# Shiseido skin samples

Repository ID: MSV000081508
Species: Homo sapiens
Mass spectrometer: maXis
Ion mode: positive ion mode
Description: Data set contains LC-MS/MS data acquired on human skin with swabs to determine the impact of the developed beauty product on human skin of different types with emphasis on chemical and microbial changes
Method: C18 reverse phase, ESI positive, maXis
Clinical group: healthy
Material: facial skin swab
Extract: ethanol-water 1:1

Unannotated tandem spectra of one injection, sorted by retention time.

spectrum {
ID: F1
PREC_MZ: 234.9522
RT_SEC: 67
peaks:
234.952 <100>
101.069 <23>
208.936 <16>
233.076 <15>
101.087 <15>
209.035 <12>
}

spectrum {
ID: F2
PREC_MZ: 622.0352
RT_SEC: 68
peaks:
622.032 <100>
327.974 <15>
362.890 <11>
254.930 <10>
287.950 <10>
288.908 <10>
498.779 <10>
309.948 <9>
115.035 <9>
350.853 <8>
290.928 <8>
481.807 <7>
391.982 <7>
508.855 <7>
204.977 <7>
477.000 <7>
228.003 <6>
368.895 <6>
524.842 <6>
457.986 <6>
540.042 <6>
473.306 <5>
352.946 <5>
540.016 <5>
576.763 <5>
469.030 <5>
168.964 <4>
247.973 <2>
}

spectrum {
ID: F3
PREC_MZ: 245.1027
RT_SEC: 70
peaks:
245.100 <100>
124.086 <23>
227.195 <19>
209.922 <8>
}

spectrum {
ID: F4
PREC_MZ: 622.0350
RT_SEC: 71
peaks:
622.027 <100>
539.999 <11>
476.714 <10>
246.933 <10>
558.013 <9>
582.971 <8>
287.943 <7>
133.008 <7>
289.940 <7>
465.869 <7>
502.811 <7>
393.967 <7>
588.786 <6>
531.803 <6>
248.973 <6>
232.919 <6>
350.875 <6>
333.949 <5>
577.365 <5>
607.119 <4>
482.883 <4>
474.336 <3>
600.702 <2>
524.428 <2>
}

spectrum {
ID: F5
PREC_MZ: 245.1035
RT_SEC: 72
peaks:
245.102 <100>
214.017 <27>
192.975 <21>
198.957 <14>
}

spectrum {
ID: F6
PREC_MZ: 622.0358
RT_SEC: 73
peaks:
622.033 <100>
539.997 <17>
457.346 <15>
248.907 <14>
314.346 <12>
331.951 <12>
342.846 <12>
514.870 <11>
393.964 <11>
345.046 <10>
476.999 <10>
497.853 <10>
248.985 <10>
285.963 <10>
170.972 <9>
247.940 <9>
394.846 <8>
576.809 <8>
291.943 <8>
558.015 <8>
402.342 <8>
289.941 <7>
483.360 <7>
506.812 <7>
245.951 <7>
267.939 <7>
476.795 <7>
481.744 <7>
}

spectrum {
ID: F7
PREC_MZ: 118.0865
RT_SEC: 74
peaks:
118.086 <100>
}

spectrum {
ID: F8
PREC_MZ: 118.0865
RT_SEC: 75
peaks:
118.087 <100>
118.035 <27>
117.963 <16>
}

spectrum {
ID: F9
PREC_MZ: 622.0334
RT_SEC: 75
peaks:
622.028 <100>
478.002 <12>
198.979 <12>
479.808 <11>
186.966 <10>
494.819 <9>
161.130 <9>
288.927 <9>
274.929 <8>
289.945 <8>
206.970 <8>
333.944 <7>
545.789 <7>
290.935 <7>
475.992 <6>
269.933 <6>
464.870 <6>
250.919 <6>
330.954 <5>
540.016 <5>
455.992 <5>
558.012 <4>
611.802 <4>
140.864 <2>
525.671 <1>
}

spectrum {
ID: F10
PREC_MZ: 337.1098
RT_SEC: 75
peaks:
337.106 <100>
300.915 <18>
307.889 <15>
310.920 <14>
266.944 <14>
329.194 <13>
172.087 <11>
298.896 <9>
221.865 <6>
237.058 <5>
}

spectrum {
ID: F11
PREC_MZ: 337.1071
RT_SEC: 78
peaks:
337.105 <100>
319.281 <31>
272.883 <20>
333.881 <20>
208.123 <19>
335.147 <17>
275.863 <16>
260.915 <12>
335.000 <5>
}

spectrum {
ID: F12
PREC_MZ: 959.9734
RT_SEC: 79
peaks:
959.970 <100>
957.989 <12>
843.977 <7>
771.682 <7>
831.421 <6>
795.183 <6>
571.738 <6>
839.676 <5>
922.989 <5>
940.980 <4>
449.942 <4>
897.704 <3>
556.508 <1>
779.676 <1>
}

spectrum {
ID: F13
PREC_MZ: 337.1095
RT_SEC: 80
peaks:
323.912 <100>
335.174 <83>
169.014 <76>
321.202 <71>
310.002 <63>
242.915 <33>
173.128 <22>
}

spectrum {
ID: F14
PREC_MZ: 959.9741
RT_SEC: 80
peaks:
959.966 <100>
957.990 <13>
835.645 <11>
720.171 <11>
799.378 <9>
622.658 <8>
706.192 <8>
813.690 <6>
323.884 <2>
383.933 <2>
}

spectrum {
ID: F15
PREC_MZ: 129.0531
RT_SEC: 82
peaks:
129.053 <100>
109.022 <33>
111.014 <8>
}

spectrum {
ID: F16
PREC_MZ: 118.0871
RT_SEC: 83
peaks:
118.085 <100>
115.498 <4>
}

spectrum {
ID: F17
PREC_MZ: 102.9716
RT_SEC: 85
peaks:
79.019 <100>
84.962 <57>
88.023 <40>
78.996 <35>
97.026 <31>
}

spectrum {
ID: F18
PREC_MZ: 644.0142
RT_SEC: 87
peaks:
538.770 <100>
321.785 <97>
492.818 <83>
389.843 <64>
640.834 <64>
}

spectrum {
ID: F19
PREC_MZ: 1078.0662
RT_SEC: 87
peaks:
157.085 <100>
157.049 <70>
157.119 <18>
568.918 <13>
944.009 <10>
915.808 <8>
922.020 <7>
922.629 <7>
230.912 <3>
}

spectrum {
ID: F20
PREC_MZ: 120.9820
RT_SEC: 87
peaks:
84.961 <100>
102.971 <41>
120.981 <23>
88.025 <8>
}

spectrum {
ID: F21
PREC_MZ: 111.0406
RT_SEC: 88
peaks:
99.533 <100>
107.518 <33>
99.009 <31>
100.032 <29>
108.537 <28>
102.969 <23>
90.524 <16>
100.593 <11>
81.517 <5>
}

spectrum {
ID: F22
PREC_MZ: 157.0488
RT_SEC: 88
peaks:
157.048 <100>
133.979 <30>
134.981 <19>
139.002 <18>
134.014 <16>
139.077 <13>
101.949 <6>
}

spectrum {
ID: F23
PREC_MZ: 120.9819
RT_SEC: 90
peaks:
84.959 <100>
102.970 <58>
120.981 <51>
84.977 <25>
88.023 <24>
102.944 <12>
102.014 <11>
}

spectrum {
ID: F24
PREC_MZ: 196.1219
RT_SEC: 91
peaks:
176.982 <100>
177.008 <42>
158.975 <41>
97.992 <30>
179.168 <27>
136.055 <25>
180.094 <25>
174.982 <20>
192.956 <20>
179.083 <19>
177.045 <15>
138.963 <3>
}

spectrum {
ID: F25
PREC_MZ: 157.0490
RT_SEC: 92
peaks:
157.048 <100>
145.987 <47>
120.982 <45>
133.976 <40>
111.048 <37>
142.988 <37>
102.969 <36>
}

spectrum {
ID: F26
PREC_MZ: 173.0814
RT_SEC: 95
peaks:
173.079 <100>
155.104 <15>
156.971 <14>
}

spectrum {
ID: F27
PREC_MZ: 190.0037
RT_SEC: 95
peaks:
162.008 <100>
173.120 <25>
134.939 <22>
121.964 <19>
161.018 <4>
}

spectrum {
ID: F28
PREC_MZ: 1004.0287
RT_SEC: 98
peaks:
943.995 <100>
945.007 <16>
922.023 <14>
84.083 <13>
945.998 <11>
381.358 <10>
868.607 <8>
699.174 <5>
944.910 <5>
846.745 <5>
306.861 <4>
943.924 <4>
}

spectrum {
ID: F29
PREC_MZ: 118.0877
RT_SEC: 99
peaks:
118.088 <100>
118.110 <31>
117.965 <21>
118.203 <6>
}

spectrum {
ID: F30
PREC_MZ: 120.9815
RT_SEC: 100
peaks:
102.971 <100>
84.961 <93>
88.024 <23>
120.983 <21>
85.012 <13>
}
